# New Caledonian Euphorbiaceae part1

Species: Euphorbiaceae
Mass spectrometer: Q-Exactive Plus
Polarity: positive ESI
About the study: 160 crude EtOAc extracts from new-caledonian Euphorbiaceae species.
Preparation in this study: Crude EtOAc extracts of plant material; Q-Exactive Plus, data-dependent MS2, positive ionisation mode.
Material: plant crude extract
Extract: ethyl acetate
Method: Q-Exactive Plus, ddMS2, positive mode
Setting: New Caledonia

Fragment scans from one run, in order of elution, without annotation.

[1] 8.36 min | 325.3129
mz        RA
-------------------
223.1457  14
163.1492  17
149.1339  18
139.1135  14
135.1180  24
125.0974  21
121.1025  23
111.1180  14
111.0816  15
109.1023  18
107.0867  15
97.1023   35
97.0659   23
95.0867   30
93.0711   16
85.1023   51
83.0867   54
81.0712   27
71.0868   73
69.0711   48
57.0711   100
55.0553   27

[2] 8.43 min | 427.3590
mz        RA
-------------------
381.3526  45
241.1950  30
199.1482  22
161.1326  32
159.1170  38
147.1171  73
145.1014  41
135.1171  28
133.1014  31
123.1172  36
121.1016  34
109.1016  53
107.0860  38
97.1018   33
95.0862   100
93.0704   27
85.1020   23
83.0862   63
81.0706   55
71.0863   31
69.0706   61
57.0707   41

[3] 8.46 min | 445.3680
mz        RA
-------------------
165.0901  13
163.1479  12
161.1324  11
159.1164  13
151.0752  12
147.1166  25
145.1009  14
139.0753  13
133.1016  13
123.1165  19
121.1019  15
109.1015  28
107.0855  23
97.1016   13
95.0857   71
85.1018   13
83.0861   100
81.0704   44
71.0862   29
69.0705   67
57.0706   45
55.0549   28

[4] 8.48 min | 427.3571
mz        RA
-------------------
217.1949  30
203.1796  31
191.1794  41
163.1479  31
161.1320  38
149.1324  51
147.1166  59
137.1322  30
135.1168  68
133.1011  35
123.1169  51
121.1012  89
119.0857  31
109.1014  100
107.0857  75
97.1016   31
95.0858   95
83.0860   52
81.0703   62
69.0704   46
63.9410   33
57.0706   32

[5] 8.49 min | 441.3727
mz        RA
-------------------
441.3686  43
191.1797  24
189.1637  31
177.1636  23
163.1477  45
161.1324  33
149.1319  44
147.1167  38
137.1328  25
135.1167  56
133.1014  36
123.1168  38
121.1013  60
119.0859  29
109.1014  100
107.0856  61
97.1015   23
95.0859   89
93.0702   28
83.0859   36
81.0704   57
69.0704   47

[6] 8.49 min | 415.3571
mz        RA
-------------------
415.3570  98
397.3461  61
379.3358  33
175.1116  51
159.1169  39
157.1011  26
147.1166  24
145.1011  22
135.1166  31
133.1011  23
123.1168  23
121.1012  24
111.1170  20
109.1014  52
107.0857  33
97.1014   44
95.0858   96
83.0859   37
81.0703   100
71.0860   37
69.0704   31
57.0705   39

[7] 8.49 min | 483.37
mz        RA
-------------------
483.3702  100
468.3231  2
229.8802  1
135.1180  2
133.0872  5
125.0975  1
123.1178  1
121.1026  2
109.1021  1
107.0868  2
97.1024   1
95.0866   2
89.0609   15
85.1025   2
83.0866   2
81.0710   2
71.0867   2
69.0711   3
57.0711   3
55.0553   1

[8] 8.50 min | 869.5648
mz        RA
-------------------
594.2842  26
593.2807  100
592.2735  29
534.2621  24
533.2592  96
519.2408  5
460.2266  8
459.2215  12

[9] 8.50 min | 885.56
mz        RA
-------------------
610.2762  16
609.2730  82
607.2576  27
592.2677  14
591.2634  56
579.2621  17
559.2367  58
550.2580  37
549.2520  100
548.2419  43
547.2360  85
532.2455  23
531.2417  87
521.2606  42
515.2469  36
504.2535  20
503.2467  85
485.2352  24
477.2267  16
476.2127  15
475.2139  49
69.0708   20

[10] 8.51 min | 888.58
mz        RA
-------------------
611.2762  9
610.2750  60
609.2713  100
608.2628  7
592.2640  22
591.2615  34
551.2556  4
550.2549  23
549.2505  38
533.2505  7
532.2439  35
531.2402  52
477.2232  12
476.2186  41
475.2133  49
95.0861   4
81.0705   4
69.0707   5

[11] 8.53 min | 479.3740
mz        RA
-------------------
311.2939  26
195.0654  23
163.1479  20
153.0546  41
149.1324  24
137.0597  34
135.1172  17
129.0547  41
127.0755  56
121.1013  23
111.1171  15
109.1014  19
107.0859  22
101.0601  36
97.1015   22
95.0859   33
85.1017   54
83.0860   35
81.0703   30
71.0861   84
69.0705   29
57.0706   100

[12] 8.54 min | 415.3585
mz        RA
-------------------
415.3582  100
397.3474  59
379.3356  31
175.1120  53
159.1171  33
157.1013  25
147.1172  22
145.1016  19
135.1170  22
133.1011  17
123.1171  26
121.1017  28
109.1017  38
107.0860  32
97.1019   39
95.0861   81
93.0705   18
83.0862   30
81.0706   94
71.0863   36
69.0706   33
57.0707   30

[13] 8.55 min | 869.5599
mz        RA
-------------------
594.2823  22
593.2789  100
592.2713  29
534.2608  23
533.2579  96
519.2426  5
461.2333  4
460.2251  7
459.2201  13

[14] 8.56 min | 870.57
mz        RA
-------------------
595.2817  7
594.2797  55
593.2759  100
592.2691  25
535.2607  7
534.2585  53
533.2554  96
520.2429  4
461.2312  7
460.2233  12
459.2178  11
69.0699   4

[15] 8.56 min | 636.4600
mz        RA
-------------------
178.0581  16
177.0548  100
146.0318  5
145.0285  35

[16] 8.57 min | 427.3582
mz        RA
-------------------
427.3574  13
409.3468  7
109.1016  5
107.0860  5
97.1017   13
95.0860   7
83.0861   100
81.0705   18
71.0862   9
69.0706   39
57.0707   12
55.0550   24

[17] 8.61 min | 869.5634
mz        RA
-------------------
594.2814  24
593.2786  100
592.2714  30
534.2602  22
533.2577  98
532.2478  4
519.2437  5
460.2267  7
459.2196  11
95.0865   4
81.0706   4

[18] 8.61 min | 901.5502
mz        RA
-------------------
623.2549  6
605.2411  11
574.2203  9
573.2164  34
563.2406  5
555.2056  6
546.2247  23
545.2214  100
530.2301  5
529.2255  22
527.2114  15
518.2330  5
517.2272  10
501.2324  19
500.2270  5
499.2154  22
69.0709   5

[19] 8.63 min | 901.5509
mz        RA
-------------------
607.2616  5
606.2431  6
605.2415  9
575.2250  6
574.2198  22
573.2159  34
563.2260  5
555.2055  6
547.2338  18
546.2242  58
545.2209  100
530.2301  11
529.2255  23
528.2130  9
527.2111  14
518.2303  7
517.2244  10
502.2357  9
501.2331  22
500.2224  12
499.2154  26
69.0708   7

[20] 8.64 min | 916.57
mz        RA
-------------------
638.2693  30
637.2667  43
610.2761  43
609.2732  85
608.2654  31
591.2651  10
587.2300  10
578.2499  58
577.2467  100
560.2399  11
559.2371  25
550.2562  42
549.2531  78
548.2451  12
535.2378  21
531.2424  14
513.2303  13
477.2277  11
476.2181  16
475.2150  21
69.0709   12
64.0586   17

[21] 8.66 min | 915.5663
mz        RA
-------------------
638.2733  9
637.2677  42
610.2771  15
609.2733  65
608.2654  26
607.2617  7
591.2648  7
587.2311  6
578.2493  21
577.2466  100
559.2382  11
550.2561  13
549.2523  69
548.2454  10
535.2364  14
531.2432  8
513.2325  7
477.2333  5
476.2208  13
475.2145  18
69.0709   8
63.9489   9

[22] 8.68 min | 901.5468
mz        RA
-------------------
605.2419  9
574.2184  9
573.2160  34
555.2053  7
546.2243  22
545.2210  100
530.2302  4
529.2263  21
527.2105  15
517.2255  8
501.2322  16
500.2230  5
499.2153  22
486.2072  4

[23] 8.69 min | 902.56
mz        RA
-------------------
606.2433  5
605.2399  8
574.2165  22
573.2136  34
555.2034  6
547.2294  11
546.2221  57
545.2189  100
530.2279  12
529.2238  23
528.2116  8
527.2085  17
518.2303  6
517.2241  9
502.2325  10
501.2305  20
500.2192  13
499.2133  25
69.0705   6

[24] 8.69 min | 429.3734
mz        RA
-------------------
429.3729  14
311.2944  50
175.1120  23
173.1321  14
165.0911  100
163.1481  30
163.1116  18
159.1165  17
135.1170  16
123.1169  17
121.1015  28
109.1014  29
107.0858  19
97.1018   19
95.0860   51
85.1017   20
83.0859   23
81.0704   43
71.0862   31
69.0705   30
64.0257   20
57.0706   34

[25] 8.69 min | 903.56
mz        RA
-------------------
607.2520  11
606.2422  9
575.2214  17
574.2161  36
573.2123  16
565.2430  9
548.2340  9
547.2280  50
546.2214  100
545.2177  53
531.2323  9
530.2255  20
529.2213  16
528.2105  15
527.2072  10
518.2273  11
503.2432  10
502.2332  19
501.2293  16
500.2177  21
499.2137  15
64.0568   8

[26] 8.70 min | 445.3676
mz        RA
-------------------
165.0921  34
165.0565  24
163.1494  18
151.0766  21
149.1336  21
139.0764  100
135.1180  22
121.1023  21
111.1179  32
109.1024  33
107.0867  25
97.1024   46
95.0867   49
93.0712   21
85.1024   25
83.0866   62
81.0711   57
71.0867   45
69.0711   84
63.9608   23
57.0710   52
55.0554   28

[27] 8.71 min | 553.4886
mz        RA
-------------------
279.2345  30
261.2239  20
149.1340  16
135.1181  37
133.0871  20
123.1182  33
121.1024  32
119.0868  15
109.1023  60
107.0869  24
97.1024   38
95.0867   97
93.0713   24
89.0609   76
85.1024   34
83.0867   55
81.0711   100
79.0554   15
71.0867   49
69.0711   48
67.0554   46
57.0711   65

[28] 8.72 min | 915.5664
mz        RA
-------------------
638.2709  10
637.2679  36
610.2777  15
609.2723  68
608.2651  27
607.2585  6
591.2635  10
578.2498  20
577.2457  82
559.2352  5
550.2551  23
549.2519  100
548.2434  11
536.2402  5
535.2344  15
531.2450  7
477.2302  7
476.2216  11
475.2130  12
97.1018   6
69.0708   7
64.0170   8

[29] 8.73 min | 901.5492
mz        RA
-------------------
623.2482  5
605.2403  8
574.2173  8
573.2144  35
555.2032  7
546.2228  23
545.2195  100
530.2302  5
529.2248  22
527.2089  15
518.2328  4
517.2258  7
501.2307  17
500.2238  5
499.2139  23
486.2072  4

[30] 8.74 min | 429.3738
mz        RA
-------------------
429.3726  89
411.3624  56
393.3526  29
175.1119  60
165.0913  23
159.1170  38
157.1010  24
147.1168  27
133.1013  23
123.1171  28
121.1015  26
109.1016  37
107.0860  29
97.1016   30
95.0860   86
93.0702   24
85.1017   38
83.0862   40
81.0705   100
71.0862   38
69.0705   49
57.0707   37

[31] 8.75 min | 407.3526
mz        RA
-------------------
193.1233  10
175.1123  12
147.1174  12
141.0549  20
137.0603  11
133.1016  10
125.0601  100
123.1174  13
121.1018  10
111.1174  10
109.1015  20
107.0863  8
99.0446   91
97.1018   19
95.0861   33
89.0604   15
85.1020   14
83.0863   31
81.0706   25
71.0863   24
69.0707   38
57.0707   23

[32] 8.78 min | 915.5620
mz        RA
-------------------
637.2699  7
610.2778  7
609.2749  30
608.2675  13
591.2623  5
578.2510  5
577.2485  23
559.2408  4
550.2579  21
549.2538  100
548.2454  8
535.2368  4
533.2622  4
531.2452  5
521.2637  5
476.2219  5
69.0711   5
63.9587   8

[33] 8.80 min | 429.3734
mz        RA
-------------------
429.3773  24
411.3647  17
311.2981  23
191.1084  16
177.0932  14
175.1134  22
165.0927  100
163.1136  20
159.1183  18
149.0975  13
147.1182  13
135.1180  13
123.1181  13
109.1027  21
107.0870  13
95.0869   38
85.1026   17
83.0868   21
81.0712   35
71.0869   26
69.0711   25
57.0712   36

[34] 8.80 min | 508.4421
mz        RA
-------------------
502.7564  9
445.3706  12
300.2863  11
177.0926  52
161.1340  14
139.0768  10
137.0608  9
133.0871  14
121.1029  15
119.0874  9
109.1027  16
97.1028   17
95.0871   43
93.0712   20
89.0610   100
85.1024   13
83.0869   10
81.0712   34
71.0868   44
69.0712   38
65.9745   9
57.0711   42

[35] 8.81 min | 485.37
mz        RA
-------------------
485.3689  100
477.0916  7
468.3591  28
467.3532  88
460.2937  7
443.3545  12
247.2359  6
157.1483  6
149.1337  8
147.1185  10
140.9726  6
135.1180  8
123.1174  6
121.1030  9
95.0867   11
93.0710   6
89.0609   10
81.0713   11
69.0713   8
57.0710   10

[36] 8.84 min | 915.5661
mz        RA
-------------------
637.2691  9
610.2747  7
609.2724  26
608.2630  11
577.2452  19
559.2366  5
550.2540  20
549.2509  100
548.2410  9
531.2369  4
476.2208  4
81.0705   5
64.0221   8

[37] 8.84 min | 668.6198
mz        RA
-------------------
311.2946  12
298.2744  14
280.2638  32
262.2533  56
250.2522  10
135.1171  9
133.1014  14
121.1014  13
119.0859  14
109.1015  16
107.0861  11
97.1016   12
95.0860   25
93.0704   16
83.0862   15
81.0707   26
79.0548   12
71.0862   11
69.0705   16
67.0550   15
60.0452   100
57.0706   12

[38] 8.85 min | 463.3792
mz        RA
-------------------
445.3683  29
417.3731  15
403.3575  16
193.0863  13
179.0705  21
177.0913  100
167.0706  17
165.0555  19
151.0757  20
149.0963  14
139.0756  48
137.0602  27
125.0600  15
111.1174  12
97.1018   26
95.0863   15
85.1018   17
83.0862   32
81.0706   18
71.0863   29
69.0706   43
57.0707   39

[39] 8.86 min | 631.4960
mz        RA
-------------------
277.2152  34
179.1437  65
161.1324  40
151.1116  31
149.1327  22
135.1173  47
133.1015  28
121.1015  50
119.0858  24
109.1016  38
107.0860  52
105.0704  30
99.0810   70
95.0863   79
93.0706   79
91.0548   32
83.0863   43
81.0705   100
79.0549   35
71.0864   73
69.0706   37
67.0549   56

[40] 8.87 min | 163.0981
mz        RA
-------------------
163.0978  100
140.0816  7
136.0869  59
135.1043  4
123.0800  7
122.0715  95
121.0764  7
121.0638  10
113.9640  6
107.0858  7
97.0765   7
95.0608   10
82.0529   4
81.0452   65
80.0373   5
68.0501   4
63.9294   12
54.0345   86

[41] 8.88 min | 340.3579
mz        RA
-------------------
340.3576  100
217.1961  1
214.2163  1
158.1539  1
130.1225  1
116.1070  3
114.0920  1
109.1014  1
102.0918  9
100.0760  1
97.1016   1
95.0859   1
88.0762   15
85.1016   2
83.0860   2
81.0704   1
74.0605   2
71.0862   4
69.0704   3
67.0548   1
57.0707   6
55.0549   1

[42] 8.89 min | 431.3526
mz        RA
-------------------
207.1015  12
203.1067  7
193.0860  11
189.0912  9
179.0703  8
177.0908  9
167.0702  100
165.0910  25
165.0545  13
151.0753  26
111.1170  6
109.1015  6
97.1015   15
95.0858   13
85.1016   17
83.0860   20
81.0704   10
71.0861   29
69.0705   24
63.9191   9
57.0706   39
55.0549   9

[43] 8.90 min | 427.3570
mz        RA
-------------------
173.0963  25
165.0908  55
159.1170  28
149.1325  31
145.1010  24
135.1167  32
133.1013  30
121.1012  31
121.0649  29
119.0857  24
109.1014  46
107.0856  41
97.1018   41
95.0860   78
93.0702   32
85.1020   48
83.0862   67
81.0706   59
71.0862   56
69.0705   100
57.0707   86
55.0549   24

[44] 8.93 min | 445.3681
mz        RA
-------------------
177.0911  23
165.0908  28
165.0546  30
163.1477  15
151.0755  14
149.1323  18
139.0753  100
135.1169  19
121.1012  17
111.1171  23
109.1014  29
107.0859  27
97.1016   50
95.0859   50
93.0703   22
85.1016   16
83.0860   64
81.0704   43
71.0861   38
69.0705   76
57.0706   54
55.0549   20

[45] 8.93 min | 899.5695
mz        RA
-------------------
622.2743  12
621.2711  47
593.2765  9
592.2714  8
562.2532  21
561.2502  100
533.2544  7
460.2293  4
63.9218   8

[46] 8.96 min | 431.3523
mz        RA
-------------------
207.1014  13
193.0860  13
189.0908  11
179.0701  10
177.0910  9
168.0738  7
167.0701  100
165.0909  27
165.0546  13
151.0753  30
137.0597  6
109.1014  7
97.1017   8
95.0858   10
85.1016   17
83.0860   11
81.0704   11
71.0861   26
69.0704   17
63.9662   12
57.0706   31
55.0549   6

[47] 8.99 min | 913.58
mz        RA
-------------------
636.2920  16
635.2872  68
634.2802  11
619.2547  10
593.2764  14
591.2601  9
576.2700  23
575.2661  100
561.2501  5
547.2764  7
533.2585  8

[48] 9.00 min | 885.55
mz        RA
-------------------
608.2614  5
607.2567  22
579.2609  5
548.2390  22
547.2355  100
519.2433  5

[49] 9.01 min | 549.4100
mz        RA
-------------------
311.2944  28
197.1328  19
185.1326  19
173.1329  32
171.1173  24
159.1174  30
157.1016  40
147.1173  25
145.1014  71
143.0856  25
133.1015  50
131.0859  45
121.1015  78
119.0860  100
109.1016  33
107.0859  62
105.0704  63
95.0862   33
93.0705   74
91.0548   20
81.0705   40
79.0548   19

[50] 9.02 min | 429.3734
mz        RA
-------------------
205.1224  11
191.1067  15
177.0910  12
175.1116  4
166.0944  6
165.0910  100
163.1117  12
149.0961  10
95.0859   6
85.1017   9
81.0704   5
71.0861   15
69.0705   5
57.0706   19

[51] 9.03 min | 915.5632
mz        RA
-------------------
637.2758  21
636.2831  19
635.2847  10
609.2697  12
592.2628  9
591.2599  34
577.2603  16
576.2688  26
575.2661  17
560.2371  17
559.2340  62
550.2537  9
549.2506  27
532.2426  23
531.2393  100
516.2489  8
515.2445  32
504.2525  8
503.2451  27
485.2341  25
459.2148  8
63.9193   11

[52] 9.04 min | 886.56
mz        RA
-------------------
609.2691  4
608.2591  13
607.2555  19
591.2612  5
559.2358  5
549.2460  12
548.2382  54
547.2349  100
531.2399  13
519.2405  5
503.2463  4
475.2125  8

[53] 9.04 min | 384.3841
mz        RA
-------------------
135.1171  22
123.1170  10
121.1013  21
114.0920  17
111.1174  31
111.0809  20
109.1018  31
107.0860  22
100.0761  21
97.1017   84
97.0654   9
95.0861   44
93.0704   26
85.1018   40
83.0861   94
81.0705   30
71.0862   70
69.0705   100
67.0548   20
65.9446   9
57.0707   86
55.0550   40

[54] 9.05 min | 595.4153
mz        RA
-------------------
311.2952  32
183.1172  23
173.1328  46
171.1171  35
169.1017  23
159.1171  40
157.1018  47
147.1172  35
145.1013  71
143.0859  26
135.1169  29
133.1017  53
131.0856  52
121.1015  80
119.0859  100
109.1016  39
107.0860  73
105.0703  70
95.0860   44
93.0703   76
81.0703   59
69.0705   25

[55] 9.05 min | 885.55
mz        RA
-------------------
608.2586  4
607.2554  21
579.2601  4
548.2378  22
547.2346  100
519.2403  5
475.2112  4

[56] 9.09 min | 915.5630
mz        RA
-------------------
637.2753  11
636.2789  11
609.2716  10
592.2629  10
591.2603  30
577.2538  14
576.2690  14
560.2398  14
559.2346  54
550.2570  7
549.2516  25
541.2224  7
532.2429  19
531.2398  100
521.2532  6
516.2445  7
515.2444  34
504.2458  6
503.2452  24
486.2068  6
485.2328  26
459.2207  7

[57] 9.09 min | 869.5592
mz        RA
-------------------
594.2801  13
593.2759  62
592.2687  31
591.2623  9
534.2583  20
533.2557  100
532.2452  5
531.2412  6
519.2379  4
460.2242  8
459.2182  13
69.0705   4

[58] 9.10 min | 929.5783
mz        RA
-------------------
652.2856  24
651.2810  92
650.2743  24
633.2724  31
623.2878  8
622.2394  10
621.2372  15
619.2571  8
607.2581  10
602.2460  11
601.2443  35
592.2662  31
591.2605  100
577.2459  13
574.2518  15
573.2503  60
557.2548  19
545.2557  19
531.2397  8
527.2438  9
519.2341  15
517.2222  13

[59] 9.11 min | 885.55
mz        RA
-------------------
608.2585  5
607.2567  21
548.2386  25
547.2354  100
519.2407  5
475.2133  9

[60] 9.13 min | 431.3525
mz        RA
-------------------
221.1171  6
207.1012  14
203.1066  10
193.0856  15
189.0907  10
179.1062  6
179.0701  7
177.0908  7
168.0734  7
167.0700  100
165.0908  11
165.0545  16
151.0752  35
137.0594  7
97.1014   6
95.0858   10
85.1016   15
83.0859   8
81.0703   7
71.0860   25
69.0704   10
57.0705   28

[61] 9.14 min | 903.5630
mz        RA
-------------------
625.2659  11
607.2541  8
582.2805  26
581.2769  100
580.2689  11
579.2627  6
574.2166  9
566.2501  13
565.2456  41
547.2310  11
546.2225  19
545.2200  10
538.2572  7
537.2508  12
522.2619  6
521.2560  25
519.2384  7
507.2384  12
504.2506  10
503.2457  36
494.2697  14
63.9667   7

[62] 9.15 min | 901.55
mz        RA
-------------------
623.2493  12
605.2395  20
591.2240  12
577.2463  5
574.2177  13
573.2136  59
565.2396  5
564.2343  8
563.2274  12
555.2025  13
546.2223  24
545.2188  100
535.2361  15
529.2252  23
527.2078  15
518.2332  7
517.2247  19
503.2513  5
501.2307  17
499.2123  19
491.2022  5
69.0705   7

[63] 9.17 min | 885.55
mz        RA
-------------------
608.2598  12
607.2551  44
606.2469  8
549.2734  20
548.2405  42
547.2340  100
503.2434  6
502.2370  8
501.2279  6
475.2109  12
